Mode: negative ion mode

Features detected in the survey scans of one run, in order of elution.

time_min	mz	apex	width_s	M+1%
17.22	1179.863	3.4e1	5	-
17.22	1209.893	3.4e1	2	-
17.22	701.524	3.1e1	3	-
17.22	875.671	2.9e1	5	-
17.23	1063.800	5.9e1	4	-
17.23	1240.914	5.2e1	25	-
17.23	917.686	4.9e1	3	-
17.23	1051.784	4.9e1	7	-
17.23	1127.868	3.5e1	5	-
17.23	993.794	3.4e1	5	-
17.23	1296.929	3.4e1	8	68
17.23	1353.011	3.2e1	3	-
17.23	1037.771	2.8e1	7	-
17.23	1027.804	2.7e1	6	-
17.23	1166.849	2.5e1	3	-
17.23	1193.861	2.2e1	6	-
17.23	1242.924	2.1e1	5	-
17.23	1103.856	6.8e1	5	-
17.23	1161.869	6.8e1	11	-
17.23	982.797	5.4e1	4	-
17.23	1143.854	5.2e1	11	-
17.23	831.604	4.9e1	4	-
17.23	1061.798	3.8e1	6	-
17.23	935.689	2.7e1	5	-
17.23	1199.925	2.3e1	5	-
17.23	102.937	2.2e1	10	-
17.23	947.729	1.8e1	4	-
17.24	1195.892	6.7e1	27	-
17.24	1065.821	4.5e1	6	-
17.24	144.928	4.0e1	11	-
17.24	114.939	2.7e1	14	-
17.24	1312.962	1.6e1	5	-
17.24	1052.694	1.5e1	5	-
17.25	1093.854	7.1e1	5	-
17.25	1108.871	5.8e1	3	-
17.25	1117.849	5.8e1	7	-
17.25	1150.862	5.3e1	4	-
17.25	1012.820	3.8e1	7	-
17.25	1138.851	3.7e1	3	-
17.25	1175.882	3.3e1	5	-
17.25	1351.983	2.9e1	4	-
17.25	1168.850	2.3e1	3	-
17.25	921.660	2.1e1	4	-
17.25	1046.821	1.8e1	3	-
17.26	953.792	6.6e1	14	39
17.26	933.687	2.4e1	5	-
17.27	1151.882	4.6e1	2	-
17.27	1009.795	2.4e1	3	-
17.28	888.691	6.2e1	8	-
17.28	1161.887	5.7e1	5	-
17.28	627.455	5.2e1	11	-
17.28	968.815	4.3e1	13	-
17.28	1178.859	2.6e1	3	-
17.28	1087.822	2.3e1	5	-
17.28	1126.843	2.1e1	5	-
17.29	691.527	4.3e1	6	-
17.29	815.602	3.0e1	3	-
17.29	707.508	1.4e1	5	-
17.29	1196.890	6.2e1	27	-
17.29	1063.808	6.0e1	4	-
17.29	1116.847	3.6e1	5	-
17.29	1254.895	3.4e1	6	-
17.29	199.853	3.3e1	4	-
17.29	1227.895	3.1e1	6	-
17.29	1127.842	3.0e1	2	-
17.30	1103.840	6.2e1	6	-
17.30	763.585	5.6e1	11	-
17.30	916.697	4.8e1	5	-
17.30	1295.948	4.5e1	14	-
17.30	1036.765	3.2e1	3	-
17.30	885.689	3.1e1	6	-
17.30	900.666	3.0e1	6	-
17.31	1142.865	5.6e1	7	-
17.31	703.492	4.5e1	6	-
17.31	1269.930	2.8e1	11	-
17.31	136.894	2.2e1	3	-
17.31	1174.823	2.2e1	3	-
17.32	1143.837	5.1e1	4	-
17.32	1225.903	5.0e1	6	-
17.32	1162.869	4.9e1	3	-
17.32	1199.932	2.9e1	4	-
17.33	1158.843	4.9e1	14	-
17.33	899.684	3.6e1	12	-
17.33	1165.841	3.3e1	4	-
17.33	846.633	2.9e1	3	-
17.33	681.502	2.9e1	4	-
17.33	1072.832	1.9e1	7	-
17.33	947.675	1.7e1	3	-
17.34	1145.871	5.2e1	5	-
17.34	1013.803	4.6e1	6	-
17.34	1240.931	4.5e1	5	-
17.34	996.779	3.4e1	12	-
17.34	1011.804	5.9e1	9	-
17.34	982.802	5.2e1	3	-
17.34	1198.917	4.2e1	4	-
17.34	1069.774	4.2e1	7	-
17.34	1094.839	3.8e1	13	-
17.34	1144.876	3.3e1	7	-
17.34	615.450	3.0e1	5	-
17.34	701.524	2.8e1	5	-
